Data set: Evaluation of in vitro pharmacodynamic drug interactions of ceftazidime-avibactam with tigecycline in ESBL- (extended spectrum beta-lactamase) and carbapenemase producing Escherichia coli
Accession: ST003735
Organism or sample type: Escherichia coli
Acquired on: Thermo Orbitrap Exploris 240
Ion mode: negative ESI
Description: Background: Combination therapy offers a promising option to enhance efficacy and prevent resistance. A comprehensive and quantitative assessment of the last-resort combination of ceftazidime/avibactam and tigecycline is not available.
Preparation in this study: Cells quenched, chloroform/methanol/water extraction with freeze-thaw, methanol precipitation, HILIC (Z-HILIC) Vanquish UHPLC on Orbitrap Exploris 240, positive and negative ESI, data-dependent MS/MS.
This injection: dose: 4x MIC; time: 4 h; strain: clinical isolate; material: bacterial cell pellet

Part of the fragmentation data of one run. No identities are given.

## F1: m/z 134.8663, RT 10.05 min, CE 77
40.6862[3]
45.0332[3]
47.5361[3]
54.2256[3]
73.3561[3]
78.1604[3]
134.8656[100]

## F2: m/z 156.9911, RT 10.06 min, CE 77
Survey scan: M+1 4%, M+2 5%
42.3061[4]
55.3615[4]
59.0140[100]
69.2691[4]
70.5497[4]
74.7528[4]
104.4239[4]

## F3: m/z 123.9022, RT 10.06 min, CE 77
47.5489[4]
59.0140[6]
94.0304[6]
123.9023[100]

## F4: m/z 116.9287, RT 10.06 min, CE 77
75.5613[8]
99.9262[28]
116.9289[100]

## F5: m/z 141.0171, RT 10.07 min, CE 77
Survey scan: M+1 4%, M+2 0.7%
59.0140[100]

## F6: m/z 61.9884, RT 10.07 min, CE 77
45.9935[8]
61.9885[100]

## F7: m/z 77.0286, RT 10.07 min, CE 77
70.9969[8]
74.1430[10]
77.0287[100]

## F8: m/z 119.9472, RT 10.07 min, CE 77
45.9936[6]
61.9885[100]
76.9586[7]

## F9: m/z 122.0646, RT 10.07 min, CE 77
61.9884[100]
71.8481[16]
75.7518[15]
76.0314[100]

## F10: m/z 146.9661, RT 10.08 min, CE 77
45.9936[3]
61.9885[100]

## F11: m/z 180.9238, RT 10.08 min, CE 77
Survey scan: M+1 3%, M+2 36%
48.8207[20]
55.4833[20]
83.0253[100]
89.1633[21]
136.0822[19]
147.0257[22]

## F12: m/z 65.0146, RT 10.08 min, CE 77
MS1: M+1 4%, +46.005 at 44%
41.8939[7]
65.0146[100]

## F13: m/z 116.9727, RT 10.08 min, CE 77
99.9263[100]
103.8525[21]

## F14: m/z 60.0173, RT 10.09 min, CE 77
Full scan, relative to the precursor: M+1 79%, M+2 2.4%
60.0173[100]

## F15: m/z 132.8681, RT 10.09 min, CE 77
59.7838[2]
64.0421[2]
132.8682[100]

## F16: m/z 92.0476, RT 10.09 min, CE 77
45.7712[14]
65.0149[33]
92.0473[100]

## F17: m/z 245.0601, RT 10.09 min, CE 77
51.4701[11]
53.9451[12]
61.9884[56]
62.1390[14]
73.2144[13]
144.7895[11]
160.0827[100]

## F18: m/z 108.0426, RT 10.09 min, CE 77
40.8448[4]
43.8906[3]
44.3166[3]
77.0287[100]
108.0426[45]

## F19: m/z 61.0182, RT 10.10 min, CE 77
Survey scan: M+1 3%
61.0182[100]

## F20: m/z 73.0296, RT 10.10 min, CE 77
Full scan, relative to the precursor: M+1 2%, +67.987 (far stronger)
72.9640[7]
73.0296[100]

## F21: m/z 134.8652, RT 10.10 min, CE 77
43.9185[3]
44.8003[3]
47.2077[3]
55.4846[3]
64.7462[3]
125.3930[2]
130.2342[3]
134.8656[100]

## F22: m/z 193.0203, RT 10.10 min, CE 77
54.5179[3]
61.9885[100]
108.0429[14]
128.1862[3]
140.3001[3]
189.2487[3]

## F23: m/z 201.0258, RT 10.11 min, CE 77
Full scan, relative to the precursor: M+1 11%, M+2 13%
59.0139[100]
157.0362[7]
201.0256[10]

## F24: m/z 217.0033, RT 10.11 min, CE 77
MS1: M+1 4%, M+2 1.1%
55.5856[4]
59.0139[100]
71.3612[4]
71.6963[4]
174.9929[26]
217.0033[9]

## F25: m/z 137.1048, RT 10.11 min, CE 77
46.6542[10]
49.4076[12]
55.6930[11]
55.9312[12]
93.7841[12]
137.1046[100]

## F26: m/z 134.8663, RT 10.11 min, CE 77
45.0706[3]
134.8658[100]

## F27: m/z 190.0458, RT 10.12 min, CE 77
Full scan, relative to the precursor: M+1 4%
55.5379[4]
59.1272[4]
67.4132[5]
77.0286[31]
108.0426[100]

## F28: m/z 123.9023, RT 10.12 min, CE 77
48.2942[5]
48.6220[6]
52.9276[5]
68.4338[5]
91.7068[5]
94.0301[7]
123.9024[100]

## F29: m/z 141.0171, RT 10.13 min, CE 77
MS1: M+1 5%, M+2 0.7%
59.0139[100]

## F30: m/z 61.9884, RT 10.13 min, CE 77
45.9935[8]
61.9885[100]

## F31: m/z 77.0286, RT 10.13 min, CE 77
45.0430[5]
51.5401[5]
58.7222[4]
60.2241[6]
63.1718[5]
64.3361[4]
77.0286[100]

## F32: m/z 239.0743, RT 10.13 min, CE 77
77.0286[27]
108.0426[100]
132.8622[4]
156.8324[3]
169.9076[4]

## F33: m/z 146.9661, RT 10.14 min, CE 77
45.9936[4]
61.9885[100]

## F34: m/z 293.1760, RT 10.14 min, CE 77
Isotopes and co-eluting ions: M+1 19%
66.0028[9]
220.1476[58]
221.1552[100]
232.0090[9]
236.1064[78]
274.8812[12]
283.3410[9]

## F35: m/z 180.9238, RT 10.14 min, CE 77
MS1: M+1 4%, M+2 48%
50.0654[21]
54.0583[17]
74.9160[19]
83.0255[100]
106.0821[22]
180.9233[30]

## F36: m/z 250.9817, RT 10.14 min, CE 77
79.8452[69]
87.0093[100]
115.4235[80]
168.8060[78]

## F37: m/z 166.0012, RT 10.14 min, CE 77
51.9009[16]
52.9137[15]
77.0287[30]
87.0093[18]
108.0430[100]

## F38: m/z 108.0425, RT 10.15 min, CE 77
77.0287[100]
108.0427[57]

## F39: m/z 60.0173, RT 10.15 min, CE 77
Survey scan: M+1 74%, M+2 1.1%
60.0173[100]

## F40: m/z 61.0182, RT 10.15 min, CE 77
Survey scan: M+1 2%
61.0182[100]

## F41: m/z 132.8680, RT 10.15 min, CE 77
45.6943[3]
45.9636[3]
49.2447[3]
49.7164[3]
132.8682[100]

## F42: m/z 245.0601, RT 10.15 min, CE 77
55.7014[11]
61.9885[55]
69.3391[10]
73.8151[10]
86.4654[10]
160.0826[100]
235.6833[11]

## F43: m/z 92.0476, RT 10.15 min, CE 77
49.9520[11]
65.0147[15]
92.0478[100]

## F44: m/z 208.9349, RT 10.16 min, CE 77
54.7474[89]
61.9885[100]
65.4063[94]
112.9186[77]
143.5990[82]

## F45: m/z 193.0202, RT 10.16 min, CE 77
61.9885[100]
77.0287[3]
108.0427[13]

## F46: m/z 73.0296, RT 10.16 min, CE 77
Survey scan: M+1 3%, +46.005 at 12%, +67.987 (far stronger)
50.7843[7]
73.0297[100]

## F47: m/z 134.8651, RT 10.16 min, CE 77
40.5885[3]
62.1868[4]
63.1773[4]
74.6019[4]
129.7075[4]
134.8656[100]

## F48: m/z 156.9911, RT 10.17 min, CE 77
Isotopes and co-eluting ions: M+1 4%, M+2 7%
41.9303[5]
59.0140[100]
61.9932[5]
127.9873[5]

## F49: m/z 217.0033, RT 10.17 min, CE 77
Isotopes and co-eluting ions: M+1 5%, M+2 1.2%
59.0139[100]
61.3565[5]
84.2380[4]
100.1505[5]
106.4867[4]
164.2953[4]
174.9930[27]
217.0043[8]

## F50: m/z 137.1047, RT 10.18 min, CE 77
50.0070[11]
67.9846[11]
73.9144[10]
137.1051[100]

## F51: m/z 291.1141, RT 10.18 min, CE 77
89.0063[11]
143.0562[19]
160.0829[100]
231.9199[11]

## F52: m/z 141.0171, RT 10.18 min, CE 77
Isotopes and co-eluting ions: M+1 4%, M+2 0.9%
59.0140[100]

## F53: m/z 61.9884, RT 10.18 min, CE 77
45.9936[8]
61.9885[100]

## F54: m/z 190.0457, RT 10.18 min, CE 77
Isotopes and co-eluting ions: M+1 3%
77.0286[27]
108.0426[100]

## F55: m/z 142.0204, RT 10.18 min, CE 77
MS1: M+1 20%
50.0785[6]
59.0140[78]
60.0173[100]
98.0055[7]

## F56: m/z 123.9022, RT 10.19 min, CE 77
86.1125[6]
123.9024[100]

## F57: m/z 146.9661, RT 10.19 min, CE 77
45.9935[3]
61.9885[100]

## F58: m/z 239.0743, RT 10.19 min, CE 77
77.0287[21]
108.0426[100]

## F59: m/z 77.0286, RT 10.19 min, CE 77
61.9971[4]
77.0287[100]

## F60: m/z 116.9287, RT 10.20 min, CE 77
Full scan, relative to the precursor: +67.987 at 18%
41.1809[6]
67.7227[5]
71.3857[6]
82.2230[6]
87.1413[6]
95.6472[5]
99.9262[25]
111.2840[6]
116.9288[100]

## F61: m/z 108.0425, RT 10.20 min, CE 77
77.0286[100]
108.0426[56]

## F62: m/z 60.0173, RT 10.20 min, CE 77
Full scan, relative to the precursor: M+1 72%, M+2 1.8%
60.0173[100]

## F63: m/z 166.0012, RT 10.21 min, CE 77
40.9859[18]
58.0619[17]
77.0286[26]
108.0426[100]
111.9537[20]

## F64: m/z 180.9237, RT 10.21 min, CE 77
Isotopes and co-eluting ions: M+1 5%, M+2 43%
52.3046[17]
55.1778[18]
83.0250[100]
176.4819[18]

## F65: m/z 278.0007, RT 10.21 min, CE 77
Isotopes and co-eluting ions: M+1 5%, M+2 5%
76.0916[90]
79.4154[100]
255.9660[87]

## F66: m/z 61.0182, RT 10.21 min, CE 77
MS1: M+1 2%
61.0182[100]

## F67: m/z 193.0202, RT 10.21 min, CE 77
45.9936[5]
61.9885[100]
77.0288[4]
108.0428[12]

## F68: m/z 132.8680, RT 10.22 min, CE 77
69.1904[3]
76.0877[3]
79.5862[3]
81.5253[4]
109.3853[3]
132.8681[100]

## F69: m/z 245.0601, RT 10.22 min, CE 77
54.0287[12]
61.9883[57]
125.9711[10]
143.0565[16]
160.0828[100]
175.8942[12]

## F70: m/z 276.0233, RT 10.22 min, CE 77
168.9935[72]
171.0093[100]
185.0246[48]
218.0740[39]

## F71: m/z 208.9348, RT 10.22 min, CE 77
48.1498[100]
49.9490[72]
54.3118[89]
67.1582[78]
69.9607[70]

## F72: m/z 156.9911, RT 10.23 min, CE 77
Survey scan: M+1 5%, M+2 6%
59.0139[100]
60.7583[6]
69.2661[6]
75.5425[4]
124.4725[5]
136.2580[4]

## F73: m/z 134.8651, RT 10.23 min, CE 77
45.8357[4]
46.8361[4]
47.3985[4]
69.8721[3]
88.1297[4]
134.8657[100]

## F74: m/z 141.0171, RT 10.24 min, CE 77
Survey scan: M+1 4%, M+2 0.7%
59.0139[100]

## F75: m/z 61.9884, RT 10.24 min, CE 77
45.9935[9]
61.9885[100]

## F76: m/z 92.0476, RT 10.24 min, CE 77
41.1444[12]
65.0148[31]
74.4804[13]
92.0475[100]

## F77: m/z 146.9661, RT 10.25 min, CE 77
45.9936[4]
61.9885[100]

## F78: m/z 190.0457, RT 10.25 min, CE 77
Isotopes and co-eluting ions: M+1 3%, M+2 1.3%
50.2287[5]
58.4746[6]
64.2344[5]
65.7443[5]
68.6656[5]
77.0287[30]
108.0425[100]
131.3969[5]
133.5503[5]
159.0444[6]

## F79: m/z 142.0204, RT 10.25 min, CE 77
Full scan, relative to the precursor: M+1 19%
40.3656[7]
57.3886[8]
59.0139[98]
60.0174[100]
72.2629[7]

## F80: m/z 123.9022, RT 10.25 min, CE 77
47.8682[5]
85.1893[5]
123.9023[100]

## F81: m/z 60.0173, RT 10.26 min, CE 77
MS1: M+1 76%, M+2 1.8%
60.0173[100]

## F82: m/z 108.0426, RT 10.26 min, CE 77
77.0287[100]
108.0427[43]

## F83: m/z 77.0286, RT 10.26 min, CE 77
46.0299[5]
49.2580[5]
54.7311[5]
59.0853[5]
77.0287[100]

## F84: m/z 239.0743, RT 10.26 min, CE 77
77.0287[17]
108.0426[100]
109.8763[8]
119.9257[8]
157.0938[10]

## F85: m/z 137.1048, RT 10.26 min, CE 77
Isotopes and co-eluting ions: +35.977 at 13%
94.9811[15]
137.1048[100]

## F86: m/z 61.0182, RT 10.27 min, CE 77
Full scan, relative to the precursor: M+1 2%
61.0182[100]

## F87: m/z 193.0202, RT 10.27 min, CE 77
45.9937[4]
61.9885[100]
108.0426[12]

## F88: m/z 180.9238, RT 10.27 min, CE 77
41.0147[18]
42.1580[16]
83.0251[100]
93.7885[15]
105.4801[17]
126.5037[17]
137.9790[16]

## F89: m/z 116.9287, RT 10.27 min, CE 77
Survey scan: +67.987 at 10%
73.1831[5]
84.2824[6]
99.9260[33]
112.1338[7]
116.9287[100]

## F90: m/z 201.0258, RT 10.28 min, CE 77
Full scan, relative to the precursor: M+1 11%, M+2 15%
59.0140[100]
157.0357[6]
201.0262[7]

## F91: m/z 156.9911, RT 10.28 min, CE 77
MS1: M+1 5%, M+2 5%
51.9576[5]
59.0139[100]
73.0096[5]
105.0961[5]

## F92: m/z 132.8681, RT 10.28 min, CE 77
43.9751[3]
54.9611[3]
100.9328[3]
132.8682[100]

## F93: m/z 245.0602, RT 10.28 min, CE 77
61.9882[74]
98.0541[14]
98.0622[22]
160.0824[100]
161.1412[14]

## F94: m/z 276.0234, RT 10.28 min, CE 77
168.9934[100]
171.0101[65]
185.0255[54]
197.0000[50]

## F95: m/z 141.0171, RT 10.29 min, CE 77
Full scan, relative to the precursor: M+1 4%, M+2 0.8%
59.0140[100]

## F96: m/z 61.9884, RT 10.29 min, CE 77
45.9935[8]
61.9885[100]

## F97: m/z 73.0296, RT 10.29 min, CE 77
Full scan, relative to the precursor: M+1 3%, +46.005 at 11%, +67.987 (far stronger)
40.8261[6]
73.0297[100]

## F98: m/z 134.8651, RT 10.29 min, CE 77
55.9859[3]
84.1128[3]
99.9257[3]
132.0871[4]
134.8657[100]

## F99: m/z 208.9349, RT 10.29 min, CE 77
49.8568[83]
68.0861[79]
83.6585[100]
109.1858[85]
143.9228[85]

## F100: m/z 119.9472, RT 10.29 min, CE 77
45.6715[8]
61.9885[100]
64.1475[8]
75.8961[8]
